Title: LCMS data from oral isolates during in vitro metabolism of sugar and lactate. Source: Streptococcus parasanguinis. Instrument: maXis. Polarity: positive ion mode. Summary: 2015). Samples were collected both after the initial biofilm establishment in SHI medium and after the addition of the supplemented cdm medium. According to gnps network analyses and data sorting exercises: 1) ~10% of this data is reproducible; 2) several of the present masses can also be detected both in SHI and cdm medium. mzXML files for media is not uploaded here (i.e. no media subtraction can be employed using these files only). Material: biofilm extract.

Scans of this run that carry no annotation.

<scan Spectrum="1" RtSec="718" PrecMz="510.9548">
<mz_values>310.3096 328.3204 347.2950 347.7969 354.2683 355.2740 356.3000 356.8026 366.2648 367.2724 372.2787 384.2791 509.3465 510.9503</mz_values>
<intensity_values>7 12 36 22 21 8 12 10 29 8 6 22 10 100</intensity_values>
</scan>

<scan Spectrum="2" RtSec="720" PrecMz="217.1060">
<mz_values>114.0380 117.0651 145.0988 159.1051 165.9757 167.1006 196.9157 204.1669 214.0226 214.1274 217.1044</mz_values>
<intensity_values>5 5 5 8 5 11 5 8 7 4 100</intensity_values>
</scan>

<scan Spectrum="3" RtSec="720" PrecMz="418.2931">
<mz_values>127.9958 149.0229 157.0059 188.9548 302.1126 327.8921 344.2835 350.3037 351.3064 358.2590 370.2039 390.4187 392.0051 397.3148</mz_values>
<intensity_values>5 5 5 5 5 4 5 100 49 6 4 5 5 5</intensity_values>
</scan>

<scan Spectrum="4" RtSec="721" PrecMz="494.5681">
<mz_values>255.1387 270.3080 271.3200 327.0135 350.3051 351.3064 358.2441 360.9348 403.1956 407.2740 435.3251 451.8136 492.3057 494.5625</mz_values>
<intensity_values>12 11 12 12 16 9 14 12 9 11 9 11 13 100</intensity_values>
</scan>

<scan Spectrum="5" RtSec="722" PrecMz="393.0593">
<mz_values>116.0538 118.0578 144.1894 150.1281 172.1150 173.1158 174.1097 188.9647 204.0876 228.0878 306.3164 350.3069 352.2576 393.0543</mz_values>
<intensity_values>41 9 9 9 100 21 9 21 24 9 10 13 9 81</intensity_values>
</scan>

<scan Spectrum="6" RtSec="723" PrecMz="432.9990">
<mz_values>116.0529 120.0883 172.1143 204.0817 231.0912 233.0679 374.1587 375.2874 387.0132 393.0517 394.0516 395.0571 401.2866 433.0004</mz_values>
<intensity_values>9 13 100 9 10 11 8 9 8 22 8 18 8 23</intensity_values>
</scan>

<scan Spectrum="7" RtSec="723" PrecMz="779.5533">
<mz_values>158.9672 184.0735 209.8651 236.9456 345.8549 360.8707 394.0609 407.2616 409.0271 411.0153 413.0215 414.0818 454.2961 779.5502</mz_values>
<intensity_values>19 26 13 15 15 14 13 14 81 22 26 15 13 100</intensity_values>
</scan>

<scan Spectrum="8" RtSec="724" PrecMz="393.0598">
<mz_values>116.0522 117.0587 139.1324 172.1157 173.1185 174.1178 188.9677 204.0880 207.9580 277.1004 330.9952 344.7122 391.4027 393.0566</mz_values>
<intensity_values>39 17 11 87 34 11 16 16 10 11 11 10 11 100</intensity_values>
</scan>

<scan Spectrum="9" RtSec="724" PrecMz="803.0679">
<mz_values>116.0532 172.1155 172.1439 173.1198 184.0738 432.9949 433.9961 434.9935 435.9907 436.9904 471.1056 472.1059 473.1001 475.0930</mz_values>
<intensity_values>12 80 4 10 11 100 22 49 10 7 23 6 14 4</intensity_values>
</scan>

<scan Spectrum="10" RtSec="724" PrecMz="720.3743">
<mz_values>116.0533 172.1150 173.1164 184.0737 188.9696 204.0860 205.0849 350.3026 351.3049 393.0559 394.0540 395.0536 662.4919 717.5463</mz_values>
<intensity_values>14 46 10 5 4 11 3 29 13 100 20 16 3 4</intensity_values>
</scan>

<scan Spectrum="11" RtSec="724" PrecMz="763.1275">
<mz_values>116.0536 172.1159 172.8267 173.1146 184.0727 185.0761 204.0898 262.9220 357.1038 393.0556 394.0606 395.0479 760.5849 761.5797</mz_values>
<intensity_values>22 75 8 8 40 9 10 10 9 100 21 11 30 12</intensity_values>
</scan>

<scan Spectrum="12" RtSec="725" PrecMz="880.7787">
<mz_values>190.9160 336.8795 350.3027 351.3027 352.3017 398.1406 445.1212 530.4739 553.2576 553.4576 554.2657 554.4543 641.8631 644.0432</mz_values>
<intensity_values>13 15 82 31 14 15 16 15 75 100 21 28 16 15</intensity_values>
</scan>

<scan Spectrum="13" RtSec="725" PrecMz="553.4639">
<mz_values>178.1202 194.9880 264.2628 282.2892 288.9114 300.2822 365.2923 491.3317 536.5012 541.2817 550.3049 551.3419 551.6281 553.4598</mz_values>
<intensity_values>13 9 9 10 20 11 13 12 11 11 10 8 9 100</intensity_values>
</scan>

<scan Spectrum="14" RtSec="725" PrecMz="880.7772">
<mz_values>184.0736 350.3018 351.3049 352.3105 404.9038 553.2540 553.4597 554.2613 554.4562 555.4544 593.3923 604.2670 654.6624 833.5927</mz_values>
<intensity_values>11 100 36 16 10 41 95 46 53 19 13 11 10 12</intensity_values>
</scan>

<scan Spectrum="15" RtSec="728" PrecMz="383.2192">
<mz_values>116.0526 154.9926 156.1379 167.9842 172.1153 173.1149 174.1110 175.1130 177.1123 286.2115 299.0695 336.3098 381.2948 383.2158</mz_values>
<intensity_values>18 2 3 2 100 13 6 3 2 2 2 3 2 86</intensity_values>
</scan>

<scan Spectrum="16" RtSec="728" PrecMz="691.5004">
<mz_values>135.0014 163.0098 172.1210 184.0734 186.0798 304.9455 314.9271 383.2213 420.8806 423.1538 549.5454 631.3834 689.5488 691.4956</mz_values>
<intensity_values>7 9 8 45 7 7 9 7 8 8 8 10 19 100</intensity_values>
</scan>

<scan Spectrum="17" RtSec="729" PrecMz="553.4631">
<mz_values>109.1005 134.9968 136.1183 244.9806 254.2590 264.2655 265.2862 317.2234 383.2092 391.1074 419.1758 506.5031 536.4987 553.4579</mz_values>
<intensity_values>9 10 8 7 8 8 10 8 9 9 7 8 10 100</intensity_values>
</scan>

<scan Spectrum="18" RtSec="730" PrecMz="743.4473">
<mz_values>116.0504 135.0107 171.1120 172.1158 173.1166 184.0726 207.1180 350.3105 383.2157 384.2215 385.2196 424.2353 603.5659 741.5223</mz_values>
<intensity_values>16 10 10 24 9 20 9 9 100 24 13 11 15 12</intensity_values>
</scan>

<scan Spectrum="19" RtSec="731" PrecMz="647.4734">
<mz_values>144.0795 184.0738 267.0720 296.3260 332.9533 335.2560 336.2576 337.2618 507.4753 508.4803 639.8428 644.0067 645.4844 647.4697</mz_values>
<intensity_values>3 3 3 3 3 100 25 6 4 4 3 5 3 36</intensity_values>
</scan>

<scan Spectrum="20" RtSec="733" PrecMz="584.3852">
<mz_values>254.1447 282.2798 283.2831 300.2841 316.2847 435.3168 518.9675 542.1802 564.5311 565.5331 581.3438 581.9006 582.3903 584.3793</mz_values>
<intensity_values>10 65 13 12 10 10 10 10 17 28 9 10 12 100</intensity_values>
</scan>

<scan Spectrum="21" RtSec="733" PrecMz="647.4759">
<mz_values>174.9945 184.0723 322.2695 323.2671 335.2539 336.2610 359.1562 384.3709 466.7924 644.0102 644.6087 645.3365 645.6216 647.4664</mz_values>
<intensity_values>9 9 9 9 100 22 11 9 9 12 9 9 16 42</intensity_values>
</scan>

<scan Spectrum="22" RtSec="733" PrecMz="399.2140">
<mz_values>128.9500 135.0084 160.0889 194.1108 199.0720 226.9140 243.0703 299.0075 316.9257 344.9893 350.7650 377.9948 381.3064 399.2105</mz_values>
<intensity_values>2 3 6 3 3 3 3 2 3 2 2 3 3 100</intensity_values>
</scan>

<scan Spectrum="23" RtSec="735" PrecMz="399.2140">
<mz_values>95.0810 161.0996 185.1335 217.1054 246.0751 300.1547 341.1484 349.9753 353.3341 368.7733 374.1509 374.9752 378.0065 399.2093</mz_values>
<intensity_values>4 4 4 4 4 4 4 4 4 4 5 4 5 100</intensity_values>
</scan>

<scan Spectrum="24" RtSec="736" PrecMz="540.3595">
<mz_values>250.1848 252.9025 268.0745 268.9485 311.2871 313.3010 378.3391 417.7426 477.3296 492.8369 537.5853 538.3994 538.5861 540.3566</mz_values>
<intensity_values>11 17 13 13 11 11 12 12 13 17 17 11 18 100</intensity_values>
</scan>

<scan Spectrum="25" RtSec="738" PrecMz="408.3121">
<mz_values>178.1186 184.0728 206.1525 221.1746 222.1785 236.1597 248.1648 249.1733 250.1779 251.1812 252.1845 266.1725 362.3031 406.2903</mz_values>
<intensity_values>12 21 13 46 10 8 9 8 100 19 7 41 17 11</intensity_values>
</scan>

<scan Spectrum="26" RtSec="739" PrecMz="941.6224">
<mz_values>145.0486 184.0709 265.2570 300.2306 322.2732 350.3105 409.3127 601.9213 611.4800 616.1877 653.6038 660.3472 786.8069 941.6129</mz_values>
<intensity_values>14 13 13 13 13 15 29 16 13 24 13 16 16 100</intensity_values>
</scan>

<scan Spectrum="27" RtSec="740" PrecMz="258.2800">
<mz_values>103.0801 159.1454 163.1471 168.0875 187.1701 191.1801 195.8477 246.1126 248.8019 256.2600</mz_values>
<intensity_values>42 25 38 31 39 30 33 31 21 100</intensity_values>
</scan>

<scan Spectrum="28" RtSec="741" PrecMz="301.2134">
<mz_values>138.1319 145.1230 180.0805 188.1680 217.9597 239.2335 240.2350 242.2565 244.0782 255.1803 258.2505 267.2608 283.2666 301.2117</mz_values>
<intensity_values>10 11 10 10 11 9 17 9 13 14 19 11 10 100</intensity_values>
</scan>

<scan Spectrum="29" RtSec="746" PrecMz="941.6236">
<mz_values>206.1529 220.1693 251.1788 266.1742 408.3095 409.2902 523.3244 659.3599 660.3665 685.3778 686.3873 779.5439 780.5610 941.6203</mz_values>
<intensity_values>4 4 4 7 7 13 5 10 5 6 6 7 4 100</intensity_values>
</scan>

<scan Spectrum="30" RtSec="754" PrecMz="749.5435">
<mz_values>124.9375 135.0013 146.9894 184.0731 186.0799 236.9488 287.9686 313.0125 329.0142 366.1413 488.8912 554.8303 709.5046 749.5328</mz_values>
<intensity_values>13 14 16 30 14 13 12 13 21 14 14 13 16 100</intensity_values>
</scan>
